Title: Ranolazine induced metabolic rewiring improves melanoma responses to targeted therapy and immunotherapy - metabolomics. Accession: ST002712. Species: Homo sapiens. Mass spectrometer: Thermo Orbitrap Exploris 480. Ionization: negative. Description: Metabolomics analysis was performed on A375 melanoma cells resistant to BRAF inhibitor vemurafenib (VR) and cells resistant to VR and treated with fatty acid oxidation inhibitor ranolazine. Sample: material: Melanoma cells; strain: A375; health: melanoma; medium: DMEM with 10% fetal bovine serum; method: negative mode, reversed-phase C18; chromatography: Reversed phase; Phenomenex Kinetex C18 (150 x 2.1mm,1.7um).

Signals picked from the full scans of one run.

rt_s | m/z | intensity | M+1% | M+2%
129 | 317.161 | 8.0e4 | - | -
129 | 257.103 | 7.8e4 | - | -
129 | 395.239 | 6.7e4 | - | -
130 | 222.077 | 5.2e5 | - | -
130 | 377.200 | 1.2e5 | - | -
130 | 760.946 | 9.5e4 | - | -
130 | 369.265 | 7.7e4 | - | -
130 | 116.973 | 6.3e4 | - | -
130 | 227.399 | 4.7e5 | - | -
130 | 329.233 | 1.8e5 | - | -
130 | 585.492 | 1.5e5 | - | -
130 | 279.197 | 1.2e5 | - | -
130 | 463.292 | 1.1e5 | - | -
130 | 449.276 | 1.0e5 | - | -
130 | 387.239 | 9.8e4 | - | -
130 | 187.098 | 8.5e4 | - | -
130 | 401.273 | 6.2e4 | - | -
130 | 97.041 | 5.9e4 | - | -
130 | 242.176 | 5.8e4 | - | -
130 | 131.035 | 5.6e4 | - | -
130 | 239.126 | 3.3e5 | - | -
130 | 426.188 | 2.9e5 | - | -
130 | 225.111 | 2.9e5 | - | -
130 | 307.078 | 2.5e5 | - | -
130 | 421.299 | 2.2e5 | - | -
130 | 839.487 | 2.1e5 | 60 | -
130 | 419.328 | 1.1e5 | - | -
130 | 555.318 | 9.4e4 | - | -
130 | 541.305 | 8.6e4 | - | -
130 | 138.020 | 5.9e4 | - | -
130 | 606.001 | 2.7e5 | 41 | -
130 | 289.087 | 2.6e5 | - | -
130 | 253.181 | 1.7e5 | - | -
130 | 565.396 | 1.5e5 | - | -
130 | 631.516 | 1.3e5 | - | -
130 | 492.058 | 1.3e5 | - | -
130 | 113.024 | 1.0e5 | - | -
130 | 561.401 | 8.2e4 | - | -
130 | 129.976 | 6.5e4 | - | -
131 | 297.171 | 1.6e5 | - | -
131 | 359.165 | 9.4e4 | - | -
131 | 345.228 | 8.6e4 | - | -
131 | 395.275 | 6.8e4 | - | -
131 | 243.124 | 6.0e4 | - | -
131 | 403.252 | 2.9e5 | - | -
131 | 343.249 | 1.2e5 | - | -
131 | 748.440 | 7.6e4 | - | -
131 | 134.047 | 6.8e4 | - | -
131 | 106.041 | 3.6e5 | - | -
131 | 311.223 | 3.1e5 | - | -
131 | 447.172 | 2.1e5 | - | -
131 | 175.080 | 9.1e4 | - | -
131 | 371.084 | 7.2e4 | - | -
131 | 389.274 | 6.3e5 | - | -
131 | 352.202 | 5.3e5 | - | -
131 | 327.218 | 4.4e5 | - | -
131 | 451.291 | 3.8e5 | - | -
131 | 785.670 | 1.6e5 | - | -
131 | 375.307 | 1.6e5 | - | -
131 | 580.361 | 1.5e5 | - | -
131 | 309.207 | 1.2e5 | - | -
131 | 654.360 | 9.0e4 | - | -
131 | 547.422 | 8.3e4 | - | -
131 | 383.280 | 7.1e4 | - | -
132 | 339.236 | 3.0e5 | - | -
132 | 611.329 | 1.0e5 | - | -
132 | 406.307 | 9.0e4 | - | -
132 | 96.168 | 8.9e4 | - | -
132 | 287.071 | 8.2e4 | - | -
132 | 427.201 | 7.9e4 | - | -
132 | 87.045 | 7.8e4 | - | -
132 | 449.136 | 6.3e4 | - | -
132 | 547.386 | 6.0e4 | - | -
132 | 430.871 | 6.9e5 | - | -
132 | 426.877 | 4.9e5 | - | -
132 | 257.212 | 4.2e5 | - | -
132 | 488.895 | 3.5e5 | - | -
132 | 521.182 | 3.3e5 | 23 | -
132 | 367.223 | 2.7e5 | - | -
132 | 474.879 | 2.5e5 | - | -
132 | 490.892 | 2.1e5 | - | -
132 | 320.902 | 1.9e5 | - | -
132 | 486.898 | 1.8e5 | - | -
132 | 316.908 | 1.6e5 | - | -
132 | 491.869 | 1.5e5 | - | -
132 | 507.166 | 1.1e5 | - | -
132 | 433.263 | 8.0e4 | - | -
132 | 587.239 | 6.5e4 | - | -
132 | 535.274 | 5.4e4 | - | -
132 | 391.270 | 5.9e5 | 28 | -
132 | 241.181 | 5.6e5 | 16 | -
132 | 569.333 | 3.5e5 | 42 | -
132 | 421.281 | 3.4e5 | - | -
132 | 432.868 | 2.8e5 | - | -
132 | 318.905 | 2.2e5 | - | -
132 | 476.876 | 2.2e5 | - | -
132 | 381.241 | 1.7e5 | - | -
132 | 493.866 | 1.3e5 | - | -
132 | 472.882 | 1.3e5 | - | -
132 | 375.281 | 1.1e5 | - | -
132 | 328.221 | 1.1e5 | - | -
132 | 387.275 | 9.7e4 | - | -
132 | 401.141 | 5.9e4 | - | -
133 | 377.299 | 5.7e5 | - | -
133 | 343.267 | 4.6e5 | 22 | -
133 | 317.212 | 2.0e5 | - | -
133 | 375.239 | 1.8e5 | - | -
133 | 359.244 | 1.1e5 | - | -
133 | 463.274 | 8.7e4 | - | -
133 | 270.216 | 8.5e4 | - | -
133 | 273.207 | 7.2e4 | - | -
133 | 663.488 | 5.5e4 | - | -
133 | 531.248 | 5.4e4 | - | -
133 | 447.296 | 5.2e4 | - | -
133 | 306.197 | 6.2e5 | - | -
133 | 454.275 | 4.9e5 | - | -
133 | 389.255 | 4.6e5 | 27 | -
133 | 225.150 | 3.8e5 | - | -
133 | 403.325 | 3.6e5 | 33 | -
133 | 412.173 | 2.9e5 | - | -
133 | 381.195 | 2.7e5 | - | -
133 | 375.277 | 2.7e5 | - | -
133 | 509.261 | 2.5e5 | - | -
133 | 450.298 | 2.2e5 | - | -
133 | 361.278 | 2.0e5 | - | -
133 | 363.185 | 1.4e5 | - | -
133 | 760.947 | 1.3e5 | - | -
133 | 185.082 | 1.1e5 | - | -
133 | 361.259 | 8.0e4 | - | -
133 | 100.934 | 7.9e4 | - | -
133 | 431.320 | 7.9e4 | - | -
133 | 754.946 | 7.5e4 | - | -
133 | 340.239 | 7.1e4 | - | -
133 | 381.259 | 6.8e4 | - | -
133 | 275.054 | 6.1e4 | - | -
133 | 471.297 | 5.4e4 | - | -
133 | 315.254 | 3.3e5 | 24 | -
133 | 93.824 | 8.7e4 | - | -
133 | 346.260 | 3.6e5 | 25 | -
133 | 315.075 | 3.3e5 | - | -
133 | 385.260 | 3.3e5 | - | -
133 | 687.579 | 3.1e5 | - | -
133 | 297.047 | 3.1e5 | - | -
133 | 412.171 | 2.6e5 | - | -
133 | 779.590 | 9.6e4 | - | -
133 | 452.294 | 8.9e4 | - | -
133 | 390.330 | 8.9e4 | - | -
133 | 99.020 | 6.9e4 | - | -
134 | 403.270 | 5.5e5 | 24 | -
134 | 314.078 | 3.7e5 | - | -
134 | 617.482 | 3.1e5 | - | -
134 | 587.472 | 2.5e5 | - | -
134 | 375.309 | 2.0e5 | - | -
134 | 332.244 | 1.7e5 | - | -
134 | 374.140 | 1.6e5 | - | -
134 | 521.387 | 1.5e5 | - | -
134 | 474.388 | 1.3e5 | - | -
134 | 829.488 | 1.1e5 | - | -
134 | 325.257 | 1.1e5 | - | -
134 | 269.249 | 8.7e4 | - | -
134 | 128.035 | 6.5e4 | - | -
134 | 611.037 | 3.8e5 | - | -
134 | 611.402 | 3.3e5 | 47 | -
134 | 597.021 | 2.2e5 | - | -
134 | 791.487 | 2.1e5 | 41 | -
134 | 551.362 | 8.9e4 | - | -
134 | 457.212 | 7.9e4 | - | -
134 | 598.370 | 7.7e4 | - | -
134 | 524.278 | 2.8e5 | 28 | -
134 | 464.315 | 1.3e5 | - | -
134 | 615.012 | 9.5e4 | - | -
134 | 248.973 | 8.1e4 | - | -
134 | 905.518 | 2.2e5 | - | -
134 | 451.307 | 8.8e4 | - | -
134 | 536.406 | 7.9e4 | - | -
135 | 706.900 | 5.5e5 | 84 | -
135 | 761.954 | 2.4e5 | 70 | -
135 | 325.239 | 2.4e5 | - | -
135 | 390.295 | 1.8e5 | - | -
135 | 629.027 | 1.6e5 | - | -
135 | 281.249 | 1.1e5 | - | -
135 | 307.194 | 6.3e5 | 20 | -
135 | 451.151 | 5.9e5 | - | -
135 | 227.400 | 5.4e5 | - | -
135 | 593.373 | 4.6e5 | 49 | -
135 | 378.294 | 2.4e5 | - | -
135 | 931.534 | 2.2e5 | - | -
135 | 353.207 | 2.2e5 | - | -
135 | 561.437 | 1.3e5 | - | -
135 | 183.139 | 1.1e5 | - | -
135 | 392.292 | 1.0e5 | - | -
135 | 699.892 | 1.0e5 | 93 | -
135 | 641.091 | 8.4e4 | - | -
135 | 248.080 | 7.4e4 | - | -
135 | 379.244 | 7.2e4 | - | -
135 | 764.524 | 6.6e5 | 61 | -
135 | 343.228 | 5.5e5 | 20 | -
135 | 253.142 | 5.0e5 | - | -
135 | 738.508 | 4.9e5 | - | -
135 | 473.385 | 4.1e5 | - | -
